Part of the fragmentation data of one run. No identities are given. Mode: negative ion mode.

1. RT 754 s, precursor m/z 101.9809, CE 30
M/Z       INTENSITY
-------------------
55.8692   100
57.7479   100
61.2241   93
70.6232   94

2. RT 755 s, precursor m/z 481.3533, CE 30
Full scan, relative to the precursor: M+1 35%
M/Z       INTENSITY
-------------------
55.0245   22
61.9880   27
89.0244   38
96.9598   100
152.9959  47
171.0844  24
211.9126  26
338.2690  23
350.4131  22
435.3143  24
481.3516  50

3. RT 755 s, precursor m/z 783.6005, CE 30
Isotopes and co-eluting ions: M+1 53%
M/Z       INTENSITY
-------------------
391.2847  100
392.2883  14
409.2951  7
783.5999  9

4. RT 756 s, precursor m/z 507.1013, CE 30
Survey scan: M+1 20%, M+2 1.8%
M/Z       INTENSITY
-------------------
61.9882   21
74.0247   27
239.0314  11
243.0425  32
259.0374  10
263.0479  23
267.0260  48
283.0559  10
287.0323  83
307.0385  63
327.0445  46
347.0511  46
367.0570  60
387.0640  69
407.0685  36
427.0733  27
447.0834  27
507.1008  100

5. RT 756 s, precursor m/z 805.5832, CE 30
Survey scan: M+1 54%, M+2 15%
M/Z       INTENSITY
-------------------
67.9701   5
67.9740   24
159.8858  4
213.0786  5
391.2856  57
392.2883  13
772.7782  6
805.5810  100

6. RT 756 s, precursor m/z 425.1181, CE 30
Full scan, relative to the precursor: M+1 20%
M/Z       INTENSITY
-------------------
113.0972  27
119.1422  22
227.2018  92
228.2046  100
255.2307  26
256.2374  64
304.0455  23
407.2816  77

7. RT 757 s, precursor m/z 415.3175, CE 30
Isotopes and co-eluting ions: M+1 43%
M/Z       INTENSITY
-------------------
68.0619   100
79.9092   16
82.8807   18
102.0561  30
121.8534  16
131.9507  18
279.2328  29
334.0717  16

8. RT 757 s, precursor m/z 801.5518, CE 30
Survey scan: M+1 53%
M/Z       INTENSITY
-------------------
89.0624   6
389.2696  80
390.2726  12
398.4677  4
422.3095  4
620.2315  4
650.0474  4
746.6716  4
801.5501  100

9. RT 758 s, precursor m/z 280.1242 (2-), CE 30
M/Z       INTENSITY
-------------------
68.1018   5
68.1058   9
96.9599   54
97.4365   5
97.4426   4
280.1241  100
463.2881  8
464.2902  3
512.1812  2
543.8599  3

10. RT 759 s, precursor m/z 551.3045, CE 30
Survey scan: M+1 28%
M/Z       INTENSITY
-------------------
61.9882   2
96.9597   6
129.1305  2
130.8240  2
243.9244  2
365.7790  2
385.8974  2
461.7012  2
551.3049  100

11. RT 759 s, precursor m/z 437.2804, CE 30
M/Z       INTENSITY
-------------------
391.2840  100
392.2879  8
409.2952  10

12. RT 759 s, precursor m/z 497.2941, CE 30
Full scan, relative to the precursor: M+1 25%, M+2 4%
M/Z       INTENSITY
-------------------
96.9599   52
497.2906  100

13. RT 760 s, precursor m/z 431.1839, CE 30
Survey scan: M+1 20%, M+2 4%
M/Z       INTENSITY
-------------------
61.9670   9
61.9882   10
93.9015   10
222.9485  10
238.0171  9
355.1682  28
385.1794  24
431.1851  100

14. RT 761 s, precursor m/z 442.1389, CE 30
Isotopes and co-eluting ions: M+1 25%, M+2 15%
M/Z       INTENSITY
-------------------
61.9883   100
67.9614   20
67.9653   10
202.0840  10
256.9767  5
262.8639  4
383.0780  5
423.2732  8

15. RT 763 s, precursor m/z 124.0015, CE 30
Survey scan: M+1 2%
M/Z       INTENSITY
-------------------
54.5356   13
64.7122   12
67.9538   100
68.8248   14
75.3502   14
79.6903   18
97.4356   33
97.4421   38
109.3368  15

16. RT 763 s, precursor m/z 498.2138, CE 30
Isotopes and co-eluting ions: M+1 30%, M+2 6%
M/Z       INTENSITY
-------------------
59.0794   5
61.9881   8
84.0090   100
96.9600   48
115.0389  6
147.9611  5
280.3122  5

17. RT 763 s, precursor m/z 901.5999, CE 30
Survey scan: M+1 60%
M/Z       INTENSITY
-------------------
487.3425  100
488.3460  20

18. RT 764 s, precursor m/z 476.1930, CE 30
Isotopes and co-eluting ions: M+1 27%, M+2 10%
M/Z       INTENSITY
-------------------
61.9884   100
68.0297   27
68.0337   34
82.8673   8
91.0114   8
96.9599   10
163.0756  12
238.2385  9
265.0491  8
408.2836  17
433.3345  15
459.3118  11

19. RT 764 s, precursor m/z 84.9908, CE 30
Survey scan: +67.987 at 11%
M/Z       INTENSITY
-------------------
57.1143   11
62.9458   12
67.8838   100
74.5181   11
79.4214   10

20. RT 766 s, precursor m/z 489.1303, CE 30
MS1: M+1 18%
M/Z       INTENSITY
-------------------
119.1358  14
125.0101  14
163.0753  14
177.0905  14
445.3000  19
489.1283  100

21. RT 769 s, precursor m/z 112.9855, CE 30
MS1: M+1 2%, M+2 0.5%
M/Z       INTENSITY
-------------------
63.7754   44
69.5221   100
80.6479   43
96.8124   56
97.4382   68
103.3630  46

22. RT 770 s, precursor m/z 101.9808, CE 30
M/Z       INTENSITY
-------------------
51.6413   13
54.0770   12
55.7427   13
56.6250   12
67.5122   14
67.8614   26
67.8653   100
72.7058   12
93.0667   15
97.4418   45

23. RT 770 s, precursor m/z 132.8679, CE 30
M/Z       INTENSITY
-------------------
59.6674   14
60.2057   17
63.2802   14
79.7386   15
83.0471   17
97.4407   100
100.8226  15
109.5253  16
121.8550  14
123.7120  16

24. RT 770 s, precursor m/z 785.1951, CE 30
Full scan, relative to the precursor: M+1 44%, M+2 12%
M/Z       INTENSITY
-------------------
121.0294  100
209.0455  72
210.0488  4
313.0717  11
401.0872  8
785.1946  17

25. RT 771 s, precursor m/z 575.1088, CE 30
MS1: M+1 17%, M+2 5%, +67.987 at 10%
M/Z       INTENSITY
-------------------
231.9382  45
329.0397  46
398.2031  44
409.0633  96
436.0303  42
575.1022  100

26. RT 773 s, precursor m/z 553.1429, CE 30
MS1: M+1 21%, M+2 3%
M/Z       INTENSITY
-------------------
53.9274   6
68.0014   35
96.9596   7
329.0576  6
387.1000  20
407.1025  7
441.3390  14
485.3264  100
486.3323  12
553.1442  47

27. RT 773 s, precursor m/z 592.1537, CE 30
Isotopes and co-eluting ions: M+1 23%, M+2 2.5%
M/Z       INTENSITY
-------------------
61.9884   64
67.9996   16
68.0037   29
84.0091   100
224.0672  7
296.9509  7
328.2625  7
387.1010  8
569.3044  10

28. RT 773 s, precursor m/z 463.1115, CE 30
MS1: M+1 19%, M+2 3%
M/Z       INTENSITY
-------------------
149.0010  6
194.9885  90
401.3062  6
419.3155  12
463.1112  100

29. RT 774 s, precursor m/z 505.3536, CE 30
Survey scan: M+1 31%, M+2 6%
M/Z       INTENSITY
-------------------
61.9883   42
67.9154   50
121.0295  52
128.8720  6
241.2165  33
388.8657  8
403.1650  8
437.3470  8
438.2636  27
448.4805  8
461.3600  18
505.3568  100

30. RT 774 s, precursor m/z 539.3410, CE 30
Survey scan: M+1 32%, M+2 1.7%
M/Z       INTENSITY
-------------------
59.9260   2
59.9294   4
74.0247   2
96.9598   7
135.8539  1
177.0915  2
319.9898  1
460.3067  2
521.3458  2
539.3423  100

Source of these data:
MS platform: Thermo Scientific Q Exactive Plus
